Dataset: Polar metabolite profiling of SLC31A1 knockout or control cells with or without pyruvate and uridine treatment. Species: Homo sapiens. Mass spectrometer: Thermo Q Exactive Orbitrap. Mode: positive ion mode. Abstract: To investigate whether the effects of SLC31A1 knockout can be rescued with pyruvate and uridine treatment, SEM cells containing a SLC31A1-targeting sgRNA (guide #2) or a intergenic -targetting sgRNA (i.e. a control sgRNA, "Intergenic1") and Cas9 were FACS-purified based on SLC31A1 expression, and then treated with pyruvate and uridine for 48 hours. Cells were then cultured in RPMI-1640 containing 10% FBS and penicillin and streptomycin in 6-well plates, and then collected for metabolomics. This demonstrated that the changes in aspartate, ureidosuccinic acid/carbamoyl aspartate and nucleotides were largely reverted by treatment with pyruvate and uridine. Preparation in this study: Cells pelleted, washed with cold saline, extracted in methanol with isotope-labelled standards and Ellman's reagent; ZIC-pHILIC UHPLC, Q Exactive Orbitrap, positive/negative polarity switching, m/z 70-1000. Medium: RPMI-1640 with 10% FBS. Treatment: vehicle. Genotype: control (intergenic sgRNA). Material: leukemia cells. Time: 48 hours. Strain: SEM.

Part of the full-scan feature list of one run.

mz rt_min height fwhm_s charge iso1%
153.071 9.42 1.7e5 10 - -
198.053 9.42 1.5e5 6 - -
338.119 9.42 5.8e4 12 - -
79.029 9.42 5.0e4 12 - -
148.110 9.44 2.7e5 6 - -
538.136 9.44 1.3e5 16 - -
516.152 9.47 3.3e5 12 - -
399.128 9.47 3.0e5 10 - -
642.136 9.47 1.8e5 6 - -
436.107 9.47 1.2e5 22 - -
395.159 9.51 1.3e5 19 - -
95.060 9.51 1.0e5 10 - -
178.123 9.54 1.8e5 24 - -
401.138 9.54 1.6e5 19 - -
71.072 9.54 9.8e4 30 - -
113.071 9.54 9.0e4 19 - -
155.082 9.54 8.5e4 12 - -
187.081 9.56 2.6e5 12 - -
111.055 9.56 2.4e5 337 - -
166.062 9.56 2.2e5 12 - -
463.088 9.56 2.0e5 19 - -
321.053 9.56 1.7e5 15 - -
376.025 9.56 1.4e5 19 - -
92.046 9.56 1.0e5 12 - -
98.096 9.56 6.7e4 15 - -
80.973 9.59 3.4e5 15 - -
71.073 9.59 3.1e5 18 - -
263.049 9.59 1.9e5 19 - -
80.972 9.59 1.3e5 16 - -
76.458 9.59 1.2e5 12 - -
70.065 9.59 7.4e4 22 - -
173.201 9.61 2.6e5 540 - -
306.074 9.61 2.1e5 13 - -
76.458 9.61 2.0e5 9 - -
186.052 9.61 1.8e5 13 - -
321.044 9.61 1.6e5 16 - -
239.149 9.61 1.6e5 45 - -
345.104 9.61 1.3e5 15 - -
330.064 9.61 1.3e5 10 - -
144.138 9.61 1.2e5 28 - -
368.117 9.66 1.5e5 42 - -
251.185 9.66 1.1e5 249 - -
96.044 9.66 1.1e5 80 - -
116.034 9.66 7.8e4 13 - -
184.096 9.69 2.9e5 21 - -
140.011 9.69 2.1e5 24 - -
528.055 9.69 1.8e5 16 - -
298.096 9.69 1.3e5 16 - -
162.055 9.69 1.0e5 13 - -
230.140 9.69 9.1e4 7 - -
158.081 9.69 6.3e4 12 - -
378.067 9.71 2.9e5 6 - -
356.086 9.71 1.5e5 9 - -
336.139 9.71 1.4e5 12 - -
429.057 9.71 1.1e5 10 - -
363.091 9.71 9.2e4 10 - -
574.159 9.71 8.1e4 45 - -
460.074 9.71 7.5e4 12 - -
75.055 9.71 5.1e4 9 - -
220.082 9.74 2.2e5 21 - -
268.103 9.74 1.2e5 42 - -
339.069 9.74 1.0e5 46 - -
195.003 9.74 9.7e4 7 - -
252.108 9.74 9.4e4 10 - -
161.129 9.74 8.4e4 13 - -
327.070 9.74 7.9e4 16 - -
398.128 9.74 7.0e4 45 - -
425.043 9.74 5.6e4 9 - -
189.196 9.76 3.7e5 69 - -
174.040 9.76 2.2e5 33 - -
292.114 9.76 1.5e5 37 - -
322.095 9.76 1.5e5 16 - -
195.076 9.76 1.0e5 28 - -
199.181 9.76 9.2e4 487 - -
932.095 9.79 3.2e5 12 1 35
428.138 9.79 2.0e5 25 - -
194.118 9.79 1.3e5 481 - -
182.165 9.79 1.1e5 454 - -
361.076 9.79 9.3e4 68 - -
245.077 9.79 7.9e4 19 - -
449.103 9.79 7.1e4 12 - -
310.112 9.79 5.2e4 12 - -
130.089 9.79 4.5e4 6 - -
509.043 9.81 2.0e5 13 1 18
303.082 9.81 1.9e5 31 - -
450.004 9.81 1.9e5 16 - -
506.013 9.81 1.7e5 30 - -
122.096 9.81 1.6e5 52 - -
357.081 9.81 1.3e5 77 - -
184.107 9.81 9.9e4 18 - -
149.071 9.81 8.2e4 45 - -
452.321 9.81 7.9e4 28 - -
332.097 9.81 7.1e4 30 - -
290.086 9.81 6.9e4 10 - -
188.055 9.81 5.7e4 10 - -
294.082 9.84 3.8e5 74 - -
166.063 9.84 2.6e5 16 - -
308.097 9.84 1.6e5 27 - -
171.138 9.84 1.4e5 92 - -
489.114 9.84 1.2e5 15 - -
